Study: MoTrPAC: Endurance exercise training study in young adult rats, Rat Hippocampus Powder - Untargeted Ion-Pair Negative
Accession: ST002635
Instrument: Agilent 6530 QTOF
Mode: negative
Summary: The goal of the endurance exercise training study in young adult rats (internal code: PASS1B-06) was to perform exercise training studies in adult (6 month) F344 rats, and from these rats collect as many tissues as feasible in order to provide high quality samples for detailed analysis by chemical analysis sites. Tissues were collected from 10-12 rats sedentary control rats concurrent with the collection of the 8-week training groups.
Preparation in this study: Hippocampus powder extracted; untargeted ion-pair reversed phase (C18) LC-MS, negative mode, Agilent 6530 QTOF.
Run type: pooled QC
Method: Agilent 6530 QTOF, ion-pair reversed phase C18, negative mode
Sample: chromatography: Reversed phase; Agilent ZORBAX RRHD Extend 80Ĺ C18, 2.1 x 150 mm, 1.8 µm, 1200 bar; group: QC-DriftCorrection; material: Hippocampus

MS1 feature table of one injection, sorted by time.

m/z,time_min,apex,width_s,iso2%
957.119,9.55,1.1e3,7,-
456.049,9.56,3.7e3,7,-
653.079,9.56,2.0e3,6,-
1177.152,9.56,2.0e3,5,-
610.059,9.56,1.6e3,5,-
505.061,9.56,1.6e3,6,-
708.103,9.56,1.2e3,7,-
649.365,9.58,2.8e3,7,-
478.030,9.58,2.0e3,6,-
675.060,9.58,1.5e3,5,-
259.018,9.58,1.4e3,6,-
280.999,9.58,1.3e3,5,-
397.086,9.58,1.2e3,4,-
633.126,9.60,2.3e3,15,-
392.114,9.61,1.5e3,3,-
755.094,9.63,4.5e3,5,-
736.361,9.63,3.5e3,6,-
777.076,9.63,3.0e3,5,-
659.112,9.63,1.4e3,3,-
1169.128,9.63,1.2e3,4,-
1147.147,9.63,1.1e3,5,-
1183.081,9.65,3.7e3,5,-
662.049,9.65,2.0e3,6,-
1177.072,9.65,1.8e3,5,-
927.109,9.65,1.7e3,8,-
497.102,9.65,1.5e3,6,-
1192.196,9.65,1.4e3,6,-
857.090,9.65,1.4e3,4,-
1170.214,9.65,1.2e3,8,-
949.094,9.65,1.2e3,4,-
687.051,9.66,5.0e3,7,14
382.101,9.66,4.9e3,6,-
810.050,9.66,4.3e3,6,-
834.088,9.66,2.4e3,5,-
832.033,9.66,2.3e3,5,-
856.071,9.66,2.0e3,5,-
905.127,9.66,2.0e3,11,-
963.152,9.66,1.8e3,4,-
1155.088,9.66,1.5e3,5,-
1084.091,9.66,1.5e3,7,-
709.032,9.66,1.3e3,6,-
791.080,9.66,1.3e3,4,-
1106.075,9.66,1.2e3,6,-
547.001,9.66,1.1e3,4,-
804.036,9.66,1.1e3,7,-
207.015,9.68,4.3e3,6,-
135.030,9.68,2.8e3,7,-
917.126,9.68,1.2e3,5,-
1061.019,9.68,1.1e3,4,-
1040.054,9.68,1.1e3,4,-
590.090,9.70,5.1e3,9,-
1045.052,9.70,2.7e3,6,-
672.021,9.70,2.2e3,5,-
1108.092,9.70,2.1e3,5,-
718.041,9.70,1.6e3,4,-
1067.033,9.70,1.5e3,5,-
1130.071,9.70,1.3e3,4,-
694.004,9.70,1.2e3,4,-
1152.054,9.70,1.1e3,5,-
885.041,9.71,5.2e3,5,9
962.068,9.71,2.4e3,4,-
639.046,9.71,1.2e3,6,-
801.079,9.71,1.1e3,4,-
846.019,9.73,4.8e3,4,-
907.024,9.73,4.5e3,5,12
160.044,9.73,3.6e3,5,-
868.000,9.73,2.6e3,5,-
678.097,9.73,2.4e3,6,-
146.966,9.73,2.3e3,6,-
526.998,9.73,2.2e3,4,-
464.000,9.73,2.0e3,6,-
929.005,9.73,1.9e3,5,-
682.128,9.73,1.7e3,11,-
889.984,9.73,1.6e3,4,-
806.998,9.73,1.5e3,4,-
424.978,9.73,1.5e3,6,-
1006.027,9.73,1.1e3,4,-
548.979,9.73,1.1e3,5,-
693.391,9.75,4.4e3,6,11
402.996,9.75,4.2e3,6,-
504.077,9.75,3.1e3,6,-
696.366,9.75,2.3e3,7,-
716.105,9.75,1.4e3,7,-
137.038,9.76,1.6e3,5,-
930.478,9.76,1.2e3,6,-
764.054,9.78,3.5e3,5,-
1185.092,9.78,2.7e3,4,26
59.014,9.78,1.8e3,9,-
827.044,9.78,1.5e3,6,-
195.992,9.78,1.2e3,5,-
1146.067,9.78,1.1e3,6,-
620.020,9.80,4.9e3,6,-
306.076,9.80,2.4e3,6,-
539.984,9.80,2.1e3,6,-
725.056,9.80,1.5e3,4,-
369.276,9.80,1.4e3,8,-
659.934,9.80,1.1e3,5,-
627.089,9.80,1.1e3,5,-
777.412,9.81,3.9e3,5,30
709.113,9.81,2.6e3,6,-
